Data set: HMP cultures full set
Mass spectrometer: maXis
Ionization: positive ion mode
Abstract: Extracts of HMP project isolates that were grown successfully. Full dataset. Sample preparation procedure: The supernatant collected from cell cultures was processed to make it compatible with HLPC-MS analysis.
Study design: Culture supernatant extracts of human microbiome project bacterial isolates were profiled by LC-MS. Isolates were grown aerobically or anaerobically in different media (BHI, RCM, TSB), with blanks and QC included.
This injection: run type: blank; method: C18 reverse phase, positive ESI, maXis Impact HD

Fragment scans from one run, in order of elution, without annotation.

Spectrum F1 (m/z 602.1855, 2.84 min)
mz,intensity
360.1443,100
217.1054,80
245.0926,56
340.0883,50
116.0544,42
167.0582,31
229.1233,30
263.1045,29
459.1425,28
120.0651,26
487.1350,24
361.1472,23
326.1665,18
144.0834,16
86.0848,16
183.1255,12
230.0838,10
341.0913,9
218.1062,8
215.0573,8
211.1176,8
257.0630,8

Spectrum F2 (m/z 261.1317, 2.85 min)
mz,intensity
120.0675,100
261.1309,72
86.0871,30
233.1391,27
188.1229,21
216.1161,14
121.0708,11
103.0437,7
114.0785,6
105.0571,6
132.0661,6
170.0880,5
234.1407,5
91.0444,4
113.0220,3
114.0295,2
144.0628,2
177.0818,2
87.0898,2

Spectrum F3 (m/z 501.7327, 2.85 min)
mz,intensity
229.1293,100
136.0604,65
86.0868,62
383.1870,60
185.1446,58
213.1369,48
217.1094,35
155.0643,23
120.0670,23
245.1030,21
399.1602,21
286.1435,20
127.0723,17
384.1919,13
230.1330,11
183.1297,11
261.0956,9
408.1449,9
400.1615,7
376.1784,7
132.0666,6
233.1024,6

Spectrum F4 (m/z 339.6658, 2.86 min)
mz,intensity
212.0952,100
116.0573,66
185.0870,23
195.0704,19
325.1668,19
86.0871,15
213.0956,13
223.0619,10
168.0608,5
183.0695,4
326.1707,4
197.0860,4
186.0896,4
120.0418,4
184.0797,3
280.1497,3
240.0875,3
196.0696,3
87.0898,3
158.0770,3
167.0551,3
157.0727,2

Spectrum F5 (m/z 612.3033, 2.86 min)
mz,intensity
344.1522,100
199.1267,82
287.1258,56
174.0509,51
171.1354,38
583.2744,37
245.0986,34
298.1868,29
227.0833,27
259.1326,26
342.1525,22
120.0707,22
217.1153,21
199.0907,18
86.0895,18
455.2251,18
345.1546,18
230.0949,13
584.2812,13
288.1284,13
195.0975,12
229.1352,12

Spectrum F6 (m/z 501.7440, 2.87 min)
mz,intensity
229.1347,100
185.1493,54
136.0637,53
383.1961,53
86.0886,41
245.1071,27
155.0675,26
120.0707,26
217.1141,25
213.1418,25
399.1685,22
230.1382,17
286.1505,14
127.0757,11
408.1591,10
171.1359,10
261.1007,9
233.1098,9
214.1458,8
384.1979,8
183.1340,7
84.0365,7

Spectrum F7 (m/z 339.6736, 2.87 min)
mz,intensity
212.1007,100
116.0605,88
86.0887,32
185.0914,31
195.0757,21
325.1731,20
213.1043,17
223.0663,12
168.0665,7
169.0680,5
280.1551,5
117.0633,5
326.1765,5
120.0454,4
115.0447,4
156.0661,4
240.0911,4
141.0555,3
183.0757,3
167.0584,3
186.0944,3
207.0853,3

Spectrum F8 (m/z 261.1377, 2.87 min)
mz,intensity
261.1369,100
120.0705,79
233.1454,37
188.1273,25
86.0877,18
189.1341,12
170.0872,10
132.0725,9
113.0239,7
217.1286,7
91.0527,7
197.0645,6
98.0491,6
130.0548,6
105.0550,5
102.0467,5
107.0411,5
234.1253,5
160.1125,5
121.0717,5
148.0683,5
171.0933,5

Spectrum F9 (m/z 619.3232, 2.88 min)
mz,intensity
229.1406,100
326.1865,59
120.0733,38
217.1201,38
245.1030,36
583.2870,36
86.0904,29
342.1589,28
266.1321,27
344.1597,26
227.0878,25
231.1555,23
281.1320,22
405.1899,22
171.1388,22
606.2775,21
249.1084,20
195.0991,20
455.2362,19
181.0477,19
294.1259,19
440.2231,18

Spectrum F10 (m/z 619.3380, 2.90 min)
mz,intensity
213.1522,100
344.1682,100
229.1457,66
86.0929,65
120.0757,61
245.1169,54
583.3008,53
217.1247,50
227.0948,48
326.1945,44
185.1572,41
199.0986,30
195.1043,28
455.2504,27
294.1322,26
345.1732,25
342.1677,25
312.2169,20
183.1403,18
181.0543,18
266.1380,18
230.1056,18

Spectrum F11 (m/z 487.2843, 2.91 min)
mz,intensity
215.1363,100
188.1408,55
374.2018,50
487.2833,47
273.1559,44
132.0785,40
245.1617,20
229.1297,17
216.1376,11
105.0684,9
130.0633,8
375.2065,7
189.1448,7
274.1562,7
272.1568,5
146.0951,5
117.0573,5
120.0801,5
441.2774,4
129.0680,3
133.0800,3
144.0788,3

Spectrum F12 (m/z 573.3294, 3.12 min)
mz,intensity
218.1187,100
345.1804,87
229.1557,86
246.1125,43
317.1865,35
176.1078,30
219.1226,24
346.1861,13
230.1564,11
120.0825,10
86.0974,10
573.3290,10
244.1312,9
116.0697,8
183.1522,7
247.1125,6
160.0776,6
177.1094,5
318.1844,5
245.1259,5
195.1149,4
215.1411,4

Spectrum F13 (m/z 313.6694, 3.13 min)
mz,intensity
273.1354,100
116.0710,80
301.1302,73
178.0611,45
160.0507,37
206.0563,31
86.0964,22
188.0460,20
274.1398,12
302.1328,11
183.1496,10
200.1641,8
161.0539,7
205.0725,7
132.0555,5
185.0707,4
117.0742,4
179.0597,4
133.0404,3
217.0722,3
213.0623,3
231.0884,3

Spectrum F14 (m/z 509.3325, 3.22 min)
mz,intensity
154.1218,100
215.1393,75
295.2014,67
182.1169,56
267.2068,43
245.1125,16
216.1434,15
255.1140,12
229.1524,12
213.1236,10
509.3304,10
268.2106,10
112.1126,9
120.0812,9
86.0956,9
296.2018,8
195.1119,7
155.1201,6
227.1194,6
483.2244,6
96.0828,6
183.1190,6

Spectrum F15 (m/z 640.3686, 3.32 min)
mz,intensity
360.1929,100
154.1224,37
263.1409,24
361.1971,15
287.1510,14
182.1181,9
281.1865,9
640.3753,7
211.1442,7
183.1478,6
315.1451,6
116.0711,5
230.1130,5
326.2042,5
412.2007,4
253.1899,4
174.0647,4
126.0557,4
192.0795,3
220.0794,3
264.1438,3
155.1252,3

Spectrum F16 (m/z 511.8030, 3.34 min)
mz,intensity
230.1151,100
254.2117,92
142.0870,41
429.2734,15
273.1355,12
213.0869,12
215.1392,12
183.1484,10
365.2173,10
245.1143,9
401.2774,9
255.2183,8
337.2238,8
133.0590,7
120.0796,7
155.0788,7
86.0970,6
171.1481,6
430.2797,6
244.1313,6
255.1100,5
184.0800,5

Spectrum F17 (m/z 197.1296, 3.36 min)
mz,intensity
197.1263,100
154.0735,23
169.1257,13
97.9897,10
97.1014,10
140.9579,8
172.9866,8
124.1102,7

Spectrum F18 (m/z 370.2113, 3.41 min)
mz,intensity
273.1362,100
301.1304,55
229.1541,42
160.0500,41
178.0615,31
188.0448,29
206.0560,25
274.1408,15
302.1332,12
183.1490,11
179.0547,7
86.0989,6
189.0534,6
242.1365,5
228.1402,4
230.1562,4
211.1448,4
205.0696,3
161.0559,3
255.1186,3
207.0578,3
324.6873,2

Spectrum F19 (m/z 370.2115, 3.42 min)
mz,intensity
273.1353,100
301.1309,82
229.1552,80
206.0563,42
160.0506,37
178.0612,34
188.0449,34
274.1362,25
183.1508,15
211.1438,9
302.1295,8
86.0942,7
161.0546,6
217.0718,6
132.0546,4
184.1485,4
133.0392,4
230.1610,4
231.0934,4
362.1222,4
105.0436,3
179.0619,3

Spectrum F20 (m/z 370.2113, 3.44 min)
mz,intensity
273.1349,100
301.1301,85
229.1548,62
160.0515,50
188.0457,49
178.0614,42
269.1368,28
206.0601,28
183.1488,23
86.0960,15
274.1441,14
211.1409,14
189.0507,13
302.1331,13
268.1360,11
205.0677,8
133.0385,8
174.0237,7
250.0473,7
129.0716,7
270.1388,7
128.0526,6

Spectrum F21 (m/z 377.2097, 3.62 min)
mz,intensity
120.0790,100
166.0856,64
184.1310,22
287.1540,17
229.1522,15
146.0781,12
356.1495,11
103.0560,10
178.1325,10
333.1083,9
93.0676,9
118.0827,9
125.0636,9
154.1254,9
375.1982,9
156.1376,9
168.1252,8
204.1283,8
208.1465,8
365.1771,8
281.1884,8
182.9927,8

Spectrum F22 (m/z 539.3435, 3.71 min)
mz,intensity
215.1399,100
498.4979,14
216.1440,12
86.0967,9
360.1916,4
328.2176,3
87.0986,3
279.9919,3
448.1711,3
149.1099,3
188.0590,3
498.9861,3
213.0802,3
283.0617,3
269.1117,3
270.1365,3
294.0141,3
501.4870,3
532.8787,3
144.0127,3
289.1328,3
437.1786,3

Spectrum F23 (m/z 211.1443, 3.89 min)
mz,intensity
211.1451,100
86.0954,20
183.1622,15
98.0631,9
184.1525,8
137.0734,8
155.1520,8
108.0766,7
123.0018,7
87.0993,6
140.9608,6
122.0956,6
113.0311,5
153.0672,5
153.1277,5
171.1105,5
137.0975,5
183.0031,5
170.9573,5
84.0847,4
138.1240,4
168.1058,4

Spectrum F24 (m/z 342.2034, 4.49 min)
mz,intensity
342.2057,100
188.0705,12
176.1364,7
182.9986,6
123.0537,5
246.1325,5
332.1254,5
191.0439,4
229.1216,4
288.0848,4
286.1116,4
220.0396,4
321.0834,4
239.9939,3
264.0003,3
293.8732,3
337.0446,3
137.0935,3
179.9760,3
305.1295,3
298.9835,3
317.0377,3

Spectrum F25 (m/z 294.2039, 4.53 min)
mz,intensity
294.2011,100
112.0370,10
211.1497,10
235.1002,8
136.9839,8
148.0869,8
132.0508,8
254.1382,7
230.1384,6
237.2183,6
292.1898,6
177.0929,5
101.9488,5
256.9926,5
128.9853,5
267.1262,5
118.9944,5
244.1720,5
265.1239,5
131.0798,4
84.0808,4
115.0820,4

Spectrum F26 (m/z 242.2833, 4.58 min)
mz,intensity
242.2868,100
120.0792,18
197.0314,10
85.0994,9
218.0617,9
240.1337,9
203.0769,8
182.9915,7
141.1271,6
158.9828,6
237.9912,6
195.1151,6
163.0773,5

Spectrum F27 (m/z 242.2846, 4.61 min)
mz,intensity
242.2856,100
120.0795,13
223.2014,13
154.0764,11
186.0256,10
196.1417,10
115.9605,9
99.9952,8
195.0084,8
184.0922,7
85.1038,7
196.1132,7
180.0960,7
84.9597,6
125.0707,6
172.1113,6
212.1444,6
187.9670,6
98.0608,6
119.0857,6
177.0720,4
195.1448,4

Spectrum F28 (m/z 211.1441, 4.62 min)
mz,intensity
211.1459,100
86.0952,26
98.0574,7
183.1511,6
153.0642,5
154.0757,5
112.0491,5
82.9854,4
155.1514,4
174.0130,4
100.9893,4
192.1189,4
189.0209,3
177.0467,3
127.0832,3
139.1275,3
142.9596,2
157.0628,2
155.0842,2
88.0203,1

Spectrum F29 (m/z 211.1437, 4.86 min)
mz,intensity
211.1458,100
138.1306,15
114.0902,13
154.0771,10
183.1483,10
86.1018,9
86.0886,8
183.1657,8
167.1270,7
111.0399,6
189.0115,6
170.0036,6
155.0717,5
155.1393,5
153.0625,4
194.1176,4

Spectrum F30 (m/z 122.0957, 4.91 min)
mz,intensity
105.0701,100
122.0988,18
